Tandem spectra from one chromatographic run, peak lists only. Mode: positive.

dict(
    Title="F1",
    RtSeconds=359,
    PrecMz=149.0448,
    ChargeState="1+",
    masses=[65.039, 73.047, 75.026, 91.058, 93.037, 93.071, 121.029, 121.039, 149.044],
    heights=[30, 35, 15, 63, 29, 16, 100, 27, 28]
)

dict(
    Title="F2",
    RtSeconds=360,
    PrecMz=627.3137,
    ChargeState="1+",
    masses=[51.982, 74.097, 110.034, 123.042, 127.832, 210.087, 323.346, 510.142, 627.313],
    heights=[3, 7, 16, 8, 2, 16, 3, 3, 100]
)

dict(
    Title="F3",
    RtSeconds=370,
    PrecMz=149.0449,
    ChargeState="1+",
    masses=[91.058, 93.070, 107.086, 108.915, 121.028, 149.045],
    heights=[79, 74, 56, 41, 100, 53]
)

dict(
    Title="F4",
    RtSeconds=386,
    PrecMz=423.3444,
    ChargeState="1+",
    masses=[55.647, 59.826, 130.627, 156.562, 169.445, 218.579, 218.607, 240.616, 271.128, 303.333, 423.344],
    heights=[4, 4, 4, 4, 4, 21, 16, 5, 4, 6, 100]
)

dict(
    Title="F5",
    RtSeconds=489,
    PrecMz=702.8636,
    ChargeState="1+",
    masses=[90.977, 158.964, 226.951, 294.939, 303.318, 303.354, 362.926],
    heights=[63, 56, 100, 3, 2, 1, 6]
)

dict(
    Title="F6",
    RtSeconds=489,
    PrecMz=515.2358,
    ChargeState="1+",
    masses=[124.937, 198.974, 216.985, 218.819, 218.845, 237.769, 274.995, 392.352, 423.188, 515.234],
    heights=[7, 100, 3, 5, 17, 2, 2, 2, 79, 17]
)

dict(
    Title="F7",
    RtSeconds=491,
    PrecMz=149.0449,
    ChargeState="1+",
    masses=[53.029, 55.969, 65.039, 73.047, 75.027, 91.058, 93.037, 121.028, 121.038, 146.143, 146.157, 149.044],
    heights=[24, 23, 35, 57, 31, 71, 32, 100, 30, 24, 25, 53]
)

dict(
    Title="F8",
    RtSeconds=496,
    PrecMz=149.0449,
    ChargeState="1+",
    masses=[65.039, 73.047, 75.027, 91.058, 93.037, 121.029, 121.038, 149.045],
    heights=[26, 36, 24, 100, 27, 78, 12, 45]
)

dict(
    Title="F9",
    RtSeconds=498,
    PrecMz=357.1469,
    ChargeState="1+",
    masses=[169.039, 218.895, 218.922, 295.198, 303.337, 357.147],
    heights=[5, 33, 10, 5, 7, 100]
)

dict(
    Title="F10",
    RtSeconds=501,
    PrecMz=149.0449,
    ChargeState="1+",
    masses=[65.039, 72.953, 73.047, 75.027, 84.094, 91.058, 93.037, 116.973, 119.082, 121.029, 121.039, 131.974, 149.045],
    heights=[26, 13, 58, 29, 14, 100, 45, 24, 13, 74, 26, 20, 48]
)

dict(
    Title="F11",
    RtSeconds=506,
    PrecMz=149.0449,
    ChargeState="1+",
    masses=[65.039, 73.047, 75.026, 91.058, 93.037, 110.133, 121.028, 121.038, 131.974, 149.044],
    heights=[18, 40, 26, 100, 42, 12, 49, 19, 18, 55]
)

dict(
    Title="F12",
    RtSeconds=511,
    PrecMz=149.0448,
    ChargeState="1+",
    masses=[52.013, 65.039, 72.938, 73.047, 75.027, 79.949, 91.058, 93.037, 107.906, 113.964, 115.970, 121.029, 131.974, 138.985, 143.929, 149.045],
    heights=[13, 22, 19, 45, 42, 13, 100, 28, 23, 24, 25, 79, 25, 20, 13, 48]
)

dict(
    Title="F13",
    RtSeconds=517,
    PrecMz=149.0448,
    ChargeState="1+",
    masses=[72.937, 73.047, 75.027, 90.949, 91.058, 93.037, 107.906, 113.964, 115.970, 121.028, 121.039, 138.986, 143.927, 149.045],
    heights=[12, 46, 33, 15, 100, 51, 34, 19, 39, 58, 18, 19, 21, 50]
)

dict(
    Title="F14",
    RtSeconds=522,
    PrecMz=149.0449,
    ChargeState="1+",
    masses=[56.047, 56.937, 65.039, 73.047, 75.027, 81.002, 91.058, 93.037, 107.907, 115.970, 121.028, 138.986, 143.927, 149.045],
    heights=[10, 10, 15, 50, 30, 13, 100, 46, 16, 40, 48, 16, 24, 54]
)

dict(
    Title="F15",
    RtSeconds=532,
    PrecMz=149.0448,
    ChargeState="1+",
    masses=[65.039, 73.047, 75.027, 91.058, 93.037, 107.906, 115.970, 121.029, 121.038, 138.986, 143.927, 143.977, 149.044],
    heights=[18, 40, 33, 100, 58, 12, 23, 50, 15, 18, 16, 12, 51]
)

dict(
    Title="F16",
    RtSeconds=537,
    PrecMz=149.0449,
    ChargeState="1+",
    masses=[65.039, 73.047, 75.027, 91.058, 93.037, 107.906, 115.970, 116.966, 117.855, 121.028, 121.038, 138.986, 149.044],
    heights=[12, 34, 24, 100, 45, 19, 17, 9, 9, 32, 10, 14, 48]
)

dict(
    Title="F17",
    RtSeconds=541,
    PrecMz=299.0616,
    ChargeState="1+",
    masses=[91.058, 218.898, 266.998, 268.996, 281.054, 283.030, 285.028, 299.061],
    heights=[5, 27, 7, 5, 5, 22, 8, 100]
)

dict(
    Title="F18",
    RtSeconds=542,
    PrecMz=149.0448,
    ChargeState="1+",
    masses=[59.989, 73.047, 75.027, 91.058, 93.037, 107.906, 111.044, 115.970, 121.029, 121.040, 124.148, 127.065, 138.986, 143.927, 149.044],
    heights=[9, 42, 19, 100, 53, 17, 11, 24, 35, 9, 9, 11, 11, 9, 55]
)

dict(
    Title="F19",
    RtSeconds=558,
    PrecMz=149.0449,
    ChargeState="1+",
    masses=[73.047, 75.027, 91.058, 93.037, 107.907, 114.073, 115.970, 116.966, 121.028, 121.039, 138.986, 143.927, 143.976, 149.044],
    heights=[48, 36, 100, 51, 9, 9, 21, 13, 36, 11, 12, 11, 9, 51]
)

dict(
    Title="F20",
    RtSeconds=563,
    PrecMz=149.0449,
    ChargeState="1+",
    masses=[65.039, 73.047, 75.027, 88.022, 91.058, 93.037, 115.970, 116.967, 117.843, 121.028, 121.038, 137.990, 149.045],
    heights=[15, 40, 19, 8, 100, 55, 26, 8, 9, 37, 11, 8, 35]
)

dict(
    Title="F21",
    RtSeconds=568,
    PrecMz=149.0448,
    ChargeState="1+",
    masses=[55.892, 60.001, 65.039, 73.047, 75.027, 91.058, 93.037, 115.970, 121.029, 121.039, 149.044],
    heights=[6, 6, 16, 33, 20, 100, 44, 16, 24, 7, 47]
)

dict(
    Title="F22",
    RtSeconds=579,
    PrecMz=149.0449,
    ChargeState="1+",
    masses=[65.039, 73.047, 75.027, 80.945, 91.058, 93.037, 93.043, 121.029, 121.038, 122.871, 133.014, 149.044],
    heights=[17, 47, 24, 8, 100, 52, 10, 37, 8, 8, 14, 48]
)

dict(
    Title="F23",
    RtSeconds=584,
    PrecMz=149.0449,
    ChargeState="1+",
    masses=[65.039, 71.976, 73.047, 75.026, 91.058, 93.037, 93.071, 115.970, 121.029, 149.045],
    heights=[9, 8, 38, 27, 100, 47, 7, 14, 30, 49]
)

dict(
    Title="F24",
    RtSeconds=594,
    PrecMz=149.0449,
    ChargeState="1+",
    masses=[65.039, 72.025, 73.047, 75.027, 79.949, 91.058, 93.037, 115.970, 116.966, 121.029, 121.038, 121.065, 138.985, 143.977, 149.045],
    heights=[11, 8, 38, 25, 8, 100, 54, 18, 10, 42, 10, 13, 10, 10, 65]
)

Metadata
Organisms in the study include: Botrytis cinerea, Bacillus subtilis
Acquired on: Q Exactive HF
Method: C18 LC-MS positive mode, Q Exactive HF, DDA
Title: Botrytis-Bacillus - Interaction
